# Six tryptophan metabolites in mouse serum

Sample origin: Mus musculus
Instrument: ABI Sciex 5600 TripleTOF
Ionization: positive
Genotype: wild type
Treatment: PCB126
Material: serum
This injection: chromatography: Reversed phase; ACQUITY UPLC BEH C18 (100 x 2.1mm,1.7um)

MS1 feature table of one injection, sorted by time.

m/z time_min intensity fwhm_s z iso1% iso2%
650.440 16.71 1.3e4 10 1 41 9
672.420 16.71 2.8e3 10 - - -
355.285 16.75 8.0e4 10 1 25 -
377.267 16.75 4.2e4 10 1 24 -
337.275 16.75 2.3e4 10 1 22 -
263.238 16.75 2.0e4 10 - - -
372.312 16.75 8.4e3 10 - - -
383.245 16.75 4.8e3 7 - - -
245.227 16.75 4.0e3 10 - - -
560.371 16.75 3.6e3 21 - - -
411.204 16.75 2.9e3 10 - - -
576.403 16.79 4.2e3 12 1 33 -
405.300 16.87 2.7e3 12 - - -
309.279 16.87 2.6e3 17 1 22 -
367.190 16.91 1.5e4 12 1 23 40
326.163 16.91 3.1e3 10 1 37 42
526.432 16.91 2.8e3 19 1 33 -
229.216 16.91 2.8e3 10 - - -
341.166 16.91 2.5e3 10 - - -
443.335 16.95 8.1e3 21 1 29 -
482.406 16.95 5.2e3 21 - - -
399.309 16.95 5.1e3 21 1 24 -
394.353 16.95 3.9e3 19 - - -
487.361 16.95 3.1e3 21 1 29 -
538.387 17.11 1.7e5 10 1 31 6
560.369 17.11 2.6e4 10 1 33 9
438.380 17.11 7.0e3 19 - - -
317.248 17.11 5.4e3 10 - - -
351.290 17.11 4.4e3 14 1 28 -
288.671 17.11 2.5e3 10 2 38 -
297.657 17.11 2.4e3 10 - - -
256.264 17.19 1.3e4 10 1 18 -
329.248 17.27 3.5e5 10 1 26 4
311.238 17.27 2.2e4 10 1 21 -
385.168 17.27 2.0e4 10 1 25 36
373.213 17.27 1.1e4 12 1 28 -
367.195 17.27 6.4e3 10 1 24 -
346.276 17.27 5.5e3 10 - - -
383.168 17.27 4.1e3 10 1 18 -
657.482 17.27 2.8e3 14 - - -
338.218 17.27 2.6e3 14 - - -
305.248 17.31 5.7e3 12 1 27 -
424.171 17.31 2.3e3 10 - - -
359.317 17.34 1.5e4 17 1 29 -
341.306 17.34 1.2e4 17 1 31 -
454.303 17.34 2.3e3 12 - - -
309.132 17.34 2.2e3 192 - - -
255.232 17.42 4.2e4 10 1 18 -
237.222 17.42 2.5e4 10 1 22 -
352.179 17.42 1.1e4 12 1 20 55
311.152 17.42 5.4e3 10 1 30 -
381.299 17.42 5.2e3 19 - - -
219.211 17.42 4.5e3 10 1 18 -
562.367 17.42 3.0e3 7 1 57 -
340.358 17.50 5.8e3 147 - - -
531.274 17.66 5.1e3 10 1 37 12
269.227 17.70 1.3e4 10 1 23 -
286.229 17.70 8.7e3 10 - - -
643.284 17.74 4.7e3 38 - - -
313.322 17.74 3.7e3 10 - - -
603.293 17.78 8.0e3 40 1 40 11
305.248 17.82 9.5e4 10 1 24 3
282.279 17.82 4.2e4 10 1 22 -
580.433 17.82 2.1e4 17 1 36 8
287.237 17.82 9.2e3 10 1 24 -
361.167 17.82 7.0e3 10 1 30 43
349.211 17.82 2.8e3 10 - - -
602.415 17.86 4.5e3 12 1 31 -
401.341 17.86 2.8e3 14 1 29 -
669.443 17.86 2.6e3 10 - - -
122.096 17.86 2.3e3 185 1 15 -
644.287 17.86 2.2e3 40 - - -
552.402 17.94 1.7e4 19 1 30 8
524.371 17.94 5.3e3 10 - - -
520.339 17.94 4.2e3 10 1 26 -
341.359 17.94 2.3e3 38 - - -
621.302 18.02 6.0e3 40 1 34 12
790.522 18.06 3.5e3 10 - - -
659.286 18.18 1.1e4 12 1 36 -
637.306 18.18 1.1e4 12 1 38 -
574.384 18.22 6.8e3 12 - - -
614.398 18.22 6.3e3 12 1 46 -
639.387 18.22 3.4e3 14 - - -
579.292 18.22 2.8e3 40 - - -
654.331 18.22 2.5e3 14 - - -
281.248 18.26 1.6e5 10 1 21 3
263.237 18.26 8.5e4 10 1 23 -
337.167 18.26 3.6e4 12 1 27 39
325.211 18.26 1.5e4 10 1 19 -
245.226 18.26 1.2e4 10 1 23 -
335.219 18.26 1.1e4 10 - - -
319.194 18.26 8.0e3 12 - - -
335.167 18.26 7.7e3 12 1 22 -
543.477 18.26 6.1e3 10 1 47 -
561.487 18.26 5.9e3 10 - - -
303.219 18.26 5.7e3 10 1 25 -
340.166 18.26 5.7e3 10 - - -
319.225 18.26 5.3e3 10 1 29 -
627.433 18.26 5.3e3 12 - - -
341.161 18.26 5.1e3 10 1 21 28
441.298 18.26 5.0e3 40 1 38 -
279.232 18.26 4.3e3 12 - - -
458.222 18.26 4.3e3 14 1 33 -
297.243 18.26 3.9e3 12 - - -
419.316 18.26 3.7e3 29 - - -
211.169 18.26 3.7e3 10 - - -
353.231 18.26 3.3e3 10 - - -
250.178 18.26 3.2e3 19 - - -
600.432 18.26 3.0e3 17 - - -
393.198 18.26 2.8e3 10 - - -
197.153 18.26 2.6e3 14 - - -
569.389 18.26 2.6e3 19 - - -
293.197 18.26 2.5e3 14 - - -
199.169 18.26 2.5e3 10 - - -
317.208 18.26 2.5e3 10 - - -
183.137 18.26 2.5e3 10 - - -
207.174 18.26 2.4e3 10 - - -
686.477 18.26 2.3e3 10 - - -
282.279 18.30 1.4e4 17 1 20 -
313.273 18.30 1.1e4 10 1 22 -
375.227 18.30 6.4e3 10 - - -
649.467 18.30 4.2e3 7 - - -
628.431 18.30 3.9e3 21 1 47 -
225.185 18.30 3.3e3 12 - - -
320.198 18.30 3.0e3 10 - - -
179.143 18.30 2.7e3 12 - - -
344.243 18.30 2.6e3 12 - - -
193.159 18.30 2.5e3 19 - - -
295.227 18.30 2.4e3 10 - - -
304.259 18.30 2.3e3 7 - - -
393.298 18.30 2.3e3 24 1 37 -
417.243 18.30 2.3e3 31 1 24 -
331.264 18.33 5.3e4 12 1 26 -
387.183 18.33 4.2e3 12 - - -
578.416 18.33 2.6e3 12 - - -
357.300 18.41 1.3e4 10 1 24 -
339.289 18.41 5.0e3 12 - - -
606.449 18.45 1.1e4 17 1 38 -
496.421 18.45 3.0e3 29 1 34 -
457.350 18.49 2.7e3 31 1 29 -
452.395 18.49 2.5e3 31 - - -
510.356 18.61 2.4e3 12 - - -
552.403 18.65 1.7e5 10 1 31 6
574.385 18.65 3.0e4 10 1 33 7
295.680 18.65 2.8e3 12 2 38 -
357.301 19.05 6.4e4 12 1 25 4
339.290 19.05 2.1e4 12 1 21 4
379.283 19.05 2.0e4 12 1 25 4
265.253 19.05 7.8e3 12 1 20 -
441.254 19.05 3.7e3 12 1 21 10
198.128 19.05 3.1e3 12 2 23 -
376.274 19.05 2.3e3 12 2 52 -
487.297 19.05 2.3e3 24 1 35 -
578.418 19.09 1.3e4 12 1 34 11
241.884 19.52 5.7e3 17 1 20 -
131.930 19.52 5.3e3 26 - - -
81.937 19.64 3.3e3 29 - - -
494.812 19.64 2.3e3 21 - - -
246.863 19.68 4.6e3 21 - - -
287.889 19.76 3.0e3 21 - - -
